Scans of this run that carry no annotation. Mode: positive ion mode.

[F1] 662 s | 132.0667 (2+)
86.0606 | 32
87.0559 | 37
90.0556 | 999
114.0667 | 25

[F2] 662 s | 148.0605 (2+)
70.0294 | 59
70.0659 | 259
82.0657 | 75
88.0399 | 999
94.0659 | 69
112.0761 | 200
130.0865 | 163
148.0606 | 142

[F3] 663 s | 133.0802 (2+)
87.0641 | 39
88.0593 | 21
90.0556 | 499
91.0588 | 899
133.0812 | 999

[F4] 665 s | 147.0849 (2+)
57.0533 | 120
64.9282 | 168
78.4309 | 130
81.0343 | 172
81.9374 | 121
82.0376 | 643
83.0691 | 203
84.0533 | 346
85.7274 | 115
86.3639 | 131
94.0577 | 119
94.0642 | 136
98.7074 | 118
107.8796 | 129
109.0966 | 112
111.0643 | 564
112.0478 | 650
123.9650 | 404
128.0526 | 117
129.0744 | 999
130.0588 | 476
147.0842 | 735

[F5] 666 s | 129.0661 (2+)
56.0504 | 45
83.0611 | 999
129.0660 | 389

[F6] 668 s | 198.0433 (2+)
70.0660 | 152
85.0290 | 32
91.0395 | 29
108.0119 | 57
145.0499 | 29
152.0377 | 999
163.0602 | 29
198.0432 | 194

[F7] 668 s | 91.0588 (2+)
53.9229 | 166
71.1330 | 199
74.1907 | 249
77.4496 | 196
77.4543 | 260
77.4782 | 161
77.4901 | 196
77.5519 | 208
77.5580 | 167
77.9489 | 216
80.9327 | 277
80.9712 | 173
84.6515 | 310
84.6786 | 182
84.6842 | 221
86.3675 | 157
87.8142 | 179
88.5280 | 164
88.6324 | 228
91.0588 | 999
96.2336 | 244
107.7888 | 160

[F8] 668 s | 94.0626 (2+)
54.1332 | 286
58.3997 | 282
58.9417 | 379
64.4210 | 277
71.7028 | 248
71.7484 | 279
71.7976 | 380
71.8516 | 346
74.7799 | 293
74.8761 | 274
74.9450 | 243
78.1433 | 348
81.5676 | 282
86.3711 | 297
94.0626 | 999
96.2323 | 276
108.6527 | 246

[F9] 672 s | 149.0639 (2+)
70.0297 | 35
71.0328 | 73
88.0400 | 706
89.0432 | 999
149.0639 | 255

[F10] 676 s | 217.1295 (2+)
60.0453 | 15
60.0565 | 31
70.0659 | 354
71.0499 | 51
72.0815 | 34
74.0245 | 32
88.0763 | 15
112.0763 | 19
112.0873 | 38
113.0712 | 40
114.0918 | 14
115.0869 | 56
116.0709 | 49
139.0863 | 8
157.0971 | 100
158.0808 | 178
158.0930 | 24
175.1207 | 48
199.1192 | 21
199.1806 | 14
200.1030 | 152
217.1297 | 999

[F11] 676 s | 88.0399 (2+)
64.4238 | 7
66.4554 | 8
69.2126 | 9
70.0295 | 190
70.0659 | 24
72.1070 | 11
72.1116 | 8
72.1260 | 11
72.1663 | 7
75.1470 | 8
75.1516 | 7
75.2121 | 9
77.9511 | 8
78.5121 | 7
78.5169 | 14
82.0022 | 7
82.0444 | 9
85.8151 | 8
88.0400 | 999
89.8516 | 7
103.7803 | 7
109.2406 | 9

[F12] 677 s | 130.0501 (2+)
56.0504 | 55
83.0613 | 21
84.0451 | 999
84.0815 | 35
130.0501 | 257

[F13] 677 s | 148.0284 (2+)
70.0295 | 88
88.0400 | 999

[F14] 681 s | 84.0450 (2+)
56.0503 | 463
62.0315 | 11
66.7795 | 12
66.8444 | 12
69.4579 | 12
69.5296 | 13
69.5340 | 11
70.6979 | 12
72.3609 | 14
72.3907 | 12
72.4573 | 14
72.5915 | 15
75.4880 | 14
75.5746 | 17
78.9153 | 13
78.9313 | 13
78.9668 | 14
79.0215 | 13
82.4434 | 14
84.0451 | 999
86.3641 | 13
90.3558 | 14

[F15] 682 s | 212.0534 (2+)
58.0661 | 777
59.0501 | 166
72.0816 | 650
88.0764 | 269
90.0920 | 528
123.0112 | 481
168.0694 | 176
212.0540 | 999

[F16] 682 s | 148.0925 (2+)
70.0295 | 72
88.0400 | 999

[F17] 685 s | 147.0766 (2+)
56.0503 | 84
84.0451 | 999
101.0715 | 64
130.0501 | 849
147.0764 | 87

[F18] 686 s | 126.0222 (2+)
108.0118 | 421
108.9958 | 15
126.0222 | 999

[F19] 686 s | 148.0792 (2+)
70.0295 | 85
84.0452 | 32
85.0484 | 30
88.0400 | 999
131.0539 | 24

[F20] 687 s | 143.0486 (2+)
50.8867 | 91
58.9384 | 113
77.9272 | 99
77.9436 | 97
77.9524 | 93
77.9673 | 124
78.0342 | 96
78.1605 | 115
78.1946 | 97
84.0814 | 610
85.0793 | 137
85.0845 | 918
85.2884 | 102
85.4323 | 121
89.4517 | 98
89.4656 | 117
93.7759 | 93
96.2279 | 101
103.1769 | 96
103.2157 | 90
121.7893 | 121
126.0220 | 999

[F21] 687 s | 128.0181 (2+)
55.0551 | 16
57.2064 | 14
58.9401 | 26
74.5036 | 16
75.8150 | 20
77.6482 | 18
77.7259 | 22
77.7808 | 29
77.7957 | 15
77.9487 | 22
81.1672 | 17
82.0656 | 109
84.2392 | 17
84.9557 | 19
86.3701 | 18
88.9638 | 15
89.0152 | 17
93.1690 | 18
96.2332 | 19
107.8888 | 21
110.0076 | 460
128.0177 | 999

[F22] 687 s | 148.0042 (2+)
70.0296 | 85
84.0451 | 54
85.0482 | 42
88.0400 | 999
130.0499 | 21
131.0535 | 48

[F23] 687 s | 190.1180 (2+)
56.0503 | 46
84.0451 | 621
84.0814 | 50
85.0848 | 41
102.0555 | 133
127.0869 | 23
130.0501 | 999
130.1067 | 27
144.0656 | 55
148.0606 | 223
172.0603 | 65
173.0914 | 42

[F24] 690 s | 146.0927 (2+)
60.0565 | 95
60.0816 | 40
69.0343 | 51
72.0450 | 12
72.0815 | 10
80.0500 | 34
81.0342 | 75
82.0658 | 34
83.0498 | 55
84.0449 | 13
86.0607 | 322
87.0447 | 480
104.0711 | 112
107.8750 | 11
110.0604 | 52
111.0441 | 55
111.0553 | 35
128.0707 | 96
128.0820 | 81
129.0547 | 55
129.0656 | 21
146.0925 | 999

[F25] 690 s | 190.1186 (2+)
56.0504 | 48
84.0450 | 567
84.0814 | 113
85.0846 | 61
102.0554 | 132
127.0867 | 56
130.0500 | 999
130.1060 | 45
144.0654 | 49
148.0604 | 221
172.0603 | 65
173.0916 | 108

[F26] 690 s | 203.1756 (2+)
69.0706 | 47
71.9052 | 10
71.9517 | 12
72.0815 | 46
75.1536 | 10
77.9455 | 11
78.3449 | 15
78.3827 | 11
81.8635 | 10
81.8772 | 12
84.0814 | 38
85.6245 | 13
86.0970 | 111
86.3676 | 11
107.8823 | 15
114.0917 | 46
126.1280 | 83
128.1071 | 48
131.0129 | 12
152.8074 | 19
185.1649 | 240
203.1755 | 999

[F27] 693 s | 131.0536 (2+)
57.0538 | 44
84.0452 | 277
85.0484 | 999
86.0325 | 40
131.0537 | 429

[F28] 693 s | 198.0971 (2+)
58.9370 | 77
61.0293 | 423
73.0294 | 128
77.9441 | 71
78.1134 | 67
78.2113 | 89
81.6227 | 67
81.6719 | 75
81.7274 | 68
85.0290 | 778
85.5058 | 71
91.0395 | 999
96.2292 | 64
97.0288 | 385
107.8808 | 101
127.0391 | 392
145.0500 | 603
152.0372 | 387
152.7739 | 65
163.0600 | 891
184.4769 | 73
216.5258 | 94

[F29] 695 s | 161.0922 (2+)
72.0452 | 130
73.0292 | 82
84.0453 | 24
90.0556 | 999
98.0604 | 53
114.0553 | 518
115.0873 | 22
132.0655 | 124
143.0816 | 234
144.0657 | 305
161.0921 | 751

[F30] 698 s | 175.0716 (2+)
56.0503 | 85
68.0502 | 43
70.0659 | 792
71.0499 | 101
74.0244 | 56
83.0611 | 117
84.0451 | 263
102.0552 | 37
111.0557 | 86
112.0763 | 84
115.0869 | 999
116.0709 | 215
129.0662 | 141
130.0502 | 118
133.0976 | 49
139.0867 | 89
157.0609 | 287
157.0972 | 237
158.0812 | 391
175.0715 | 595

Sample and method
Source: Homo sapiens
Instrument: Thermo Q Exactive HF hybrid Orbitrap
Study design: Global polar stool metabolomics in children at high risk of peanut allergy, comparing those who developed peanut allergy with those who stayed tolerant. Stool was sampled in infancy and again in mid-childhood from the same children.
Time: infancy
Material: feces
Clinical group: not peanut allergic (tolerant)
This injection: chromatography: HILIC; SeQuant ZIC-pHILIC (150 x 2.1 mm,5um); allergic infant: Tolerant infant
Title: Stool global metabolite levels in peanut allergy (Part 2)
